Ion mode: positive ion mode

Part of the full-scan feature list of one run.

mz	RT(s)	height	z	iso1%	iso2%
587.525	960	3.8e1	-	-	-
479.436	960	1.1e1	-	-	-
508.488	961	6.5e1	-	-	-
614.567	961	5.7e1	-	-	-
642.602	961	5.1e1	-	-	-
482.463	961	4.0e1	-	-	-
521.482	961	2.9e1	-	-	-
468.450	961	2.7e1	-	-	-
112.519	961	2.5e1	-	-	-
485.356	961	2.2e1	-	-	-
585.610	961	1.9e1	-	-	-
101.009	961	1.7e1	-	-	-
444.467	961	1.1e1	-	-	-
838.830	961	1.1e1	-	-	-
569.578	962	5.7e1	-	-	-
686.655	962	5.5e1	-	-	-
575.528	962	4.7e1	-	-	-
136.024	962	2.8e1	-	-	-
744.728	962	2.2e1	-	-	-
726.680	962	1.9e1	-	-	-
758.737	962	1.2e1	-	-	-
397.292	962	5.4e1	-	-	-
482.478	962	4.5e1	-	-	-
543.561	962	1.9e1	-	-	-
740.702	962	1.7e1	-	-	-
551.539	963	6.4e1	-	-	-
628.574	963	5.9e1	-	-	-
498.500	963	5.8e1	-	-	-
651.659	963	4.5e1	-	-	-
645.606	963	4.3e1	-	-	-
585.496	963	2.0e1	-	-	-
493.445	963	1.6e1	-	-	-
471.463	963	1.2e1	-	-	-
171.148	963	1.2e1	-	-	-
621.609	963	7.2e1	-	-	-
541.535	963	4.5e1	-	-	-
506.475	963	4.1e1	1	53	-
718.716	963	3.5e1	-	-	-
684.627	963	3.5e1	-	-	-
679.685	963	3.4e1	-	-	-
533.479	963	3.4e1	-	-	-
720.714	963	3.0e1	-	-	-
698.652	963	3.0e1	-	-	-
689.659	963	2.6e1	-	-	-
713.664	963	1.6e1	-	-	-
515.363	963	1.3e1	-	-	-
614.561	964	6.4e1	-	-	-
532.491	964	4.9e1	-	-	-
430.916	964	4.5e1	-	-	-
557.581	964	1.9e1	-	-	-
472.488	964	1.9e1	-	-	-
105.956	964	1.5e1	-	-	-
553.547	964	6.9e1	-	-	-
567.558	964	6.8e1	-	-	-
676.667	964	6.3e1	-	-	-
611.626	964	4.6e1	-	-	-
601.549	964	4.5e1	-	-	-
441.318	964	3.0e1	-	-	-
527.533	964	3.0e1	-	-	-
530.473	964	2.8e1	-	-	-
514.544	964	2.7e1	-	-	-
627.562	964	2.5e1	-	-	-
705.696	964	2.4e1	-	-	-
443.330	964	2.1e1	-	-	-
399.301	964	1.7e1	-	-	-
762.757	964	1.5e1	-	-	-
770.856	964	1.4e1	-	-	-
672.630	965	4.9e1	1	55	-
631.597	965	4.7e1	-	-	-
542.561	965	4.6e1	-	-	-
561.513	965	4.1e1	-	-	-
657.602	965	3.9e1	-	-	-
682.645	965	2.9e1	-	-	-
744.743	965	2.4e1	-	-	-
504.465	965	1.9e1	-	-	-
464.427	965	1.7e1	-	-	-
481.459	965	1.7e1	-	-	-
575.412	965	1.3e1	-	-	-
339.274	965	1.1e1	-	-	-
560.519	965	7.0e1	-	-	-
494.471	965	4.6e1	-	-	-
626.572	965	4.4e1	-	-	-
488.414	965	1.9e1	-	-	-
770.744	965	1.9e1	-	-	-
490.431	965	1.7e1	-	-	-
776.739	965	1.1e1	-	-	-
501.512	965	1.1e1	-	-	-
591.562	966	6.7e1	-	-	-
609.603	966	5.6e1	-	-	-
666.694	966	5.1e1	-	-	-
704.695	966	4.7e1	-	-	-
484.479	966	4.4e1	-	-	-
112.516	966	2.1e1	-	-	-
719.735	966	1.6e1	-	-	-
623.622	966	6.5e1	-	-	-
652.658	966	6.3e1	-	-	-
506.468	966	4.5e1	-	-	-
663.647	966	3.7e1	-	-	-
362.924	966	2.7e1	-	-	-
384.344	966	2.2e1	-	-	-
